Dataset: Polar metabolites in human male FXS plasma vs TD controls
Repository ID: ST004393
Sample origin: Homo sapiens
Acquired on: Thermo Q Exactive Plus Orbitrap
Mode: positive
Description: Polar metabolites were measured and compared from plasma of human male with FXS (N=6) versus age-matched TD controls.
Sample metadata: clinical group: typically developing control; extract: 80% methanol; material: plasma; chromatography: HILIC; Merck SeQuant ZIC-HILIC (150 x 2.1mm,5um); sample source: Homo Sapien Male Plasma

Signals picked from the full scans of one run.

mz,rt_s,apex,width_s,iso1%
172.112,26,4.4e4,25,-
176.082,26,3.8e4,13,-
226.118,28,5.5e4,13,-
424.363,28,5.0e4,23,-
438.378,28,3.8e4,27,-
118.092,29,4.3e4,14,-
353.206,29,3.4e4,17,-
128.090,30,3.9e4,32,-
91.055,32,2.4e5,13,-
215.157,32,4.9e4,9,-
198.149,32,3.6e4,10,-
158.040,33,4.4e4,43,-
365.105,35,5.6e4,29,-
252.144,35,3.9e4,25,-
209.148,36,4.3e4,16,-
328.295,36,4.2e4,26,-
172.133,36,4.1e4,17,-
326.280,36,3.1e4,13,-
227.139,38,5.6e4,54,-
208.022,39,8.8e4,13,-
207.076,39,5.6e4,41,-
130.163,39,5.5e4,19,-
171.117,39,3.1e4,16,-
118.082,41,1.0e5,40,-
183.077,41,4.3e4,16,-
155.093,41,4.1e4,39,-
174.077,41,4.0e4,9,-
123.067,41,3.6e4,22,-
198.001,41,3.2e4,14,-
270.315,41,3.2e4,9,-
130.154,44,6.4e4,33,-
178.097,44,5.3e4,40,-
89.060,44,4.3e4,19,-
122.077,44,4.1e4,22,-
212.084,44,3.3e4,10,-
152.057,45,6.8e4,82,-
248.113,45,5.4e4,27,-
136.067,45,4.6e4,20,-
220.108,45,3.9e4,9,-
228.123,45,3.3e4,14,-
168.102,45,3.2e4,26,-
127.087,46,4.4e5,14,-
236.164,46,4.8e4,33,-
139.988,48,4.7e4,9,-
179.119,48,4.2e4,30,-
164.070,48,4.0e4,32,-
177.139,48,3.9e4,22,-
198.112,49,3.5e4,9,-
213.094,49,2.9e4,14,-
91.055,51,2.8e5,13,-
101.060,51,5.5e4,7,-
270.109,51,4.2e4,16,-
184.144,51,3.5e4,13,-
204.066,51,3.4e4,14,-
208.022,52,1.1e5,9,-
136.067,52,5.5e4,9,-
131.156,52,4.9e4,16,-
196.108,52,4.9e4,58,-
122.086,52,4.2e4,22,-
282.119,52,4.1e4,32,-
219.087,52,3.9e4,14,-
158.117,54,5.4e4,38,-
344.227,54,5.0e4,48,-
146.092,54,4.2e4,14,-
522.597,54,3.5e4,9,-
127.087,55,4.9e5,19,-
121.076,55,5.6e4,67,-
186.087,55,4.2e4,14,-
318.077,55,4.0e4,17,-
186.222,55,4.0e4,7,-
214.984,55,3.9e4,38,-
245.113,55,3.5e4,13,-
133.079,57,5.3e4,45,-
177.113,57,4.7e4,35,-
453.209,57,3.6e4,10,-
198.149,57,3.5e4,22,-
118.091,58,1.1e5,58,-
212.103,58,5.8e4,42,-
200.058,58,5.6e4,62,-
147.092,58,5.4e4,17,-
168.149,58,4.6e4,12,-
225.087,58,4.3e4,12,-
207.076,58,3.8e4,19,-
245.149,58,3.8e4,7,-
116.090,58,3.7e4,17,-
196.097,58,3.5e4,32,-
132.089,58,3.3e4,16,-
100.040,59,4.7e4,36,-
164.118,59,4.6e4,32,-
215.139,59,4.6e4,17,-
161.128,59,4.5e4,9,-
252.144,59,4.3e4,9,-
118.082,61,1.1e5,30,-
551.632,61,5.7e4,27,-
195.076,61,4.4e4,46,-
388.342,61,4.2e4,10,-
241.101,61,4.1e4,25,-
118.092,62,4.5e4,16,-
142.106,64,4.8e4,59,-
224.139,64,4.6e4,39,-
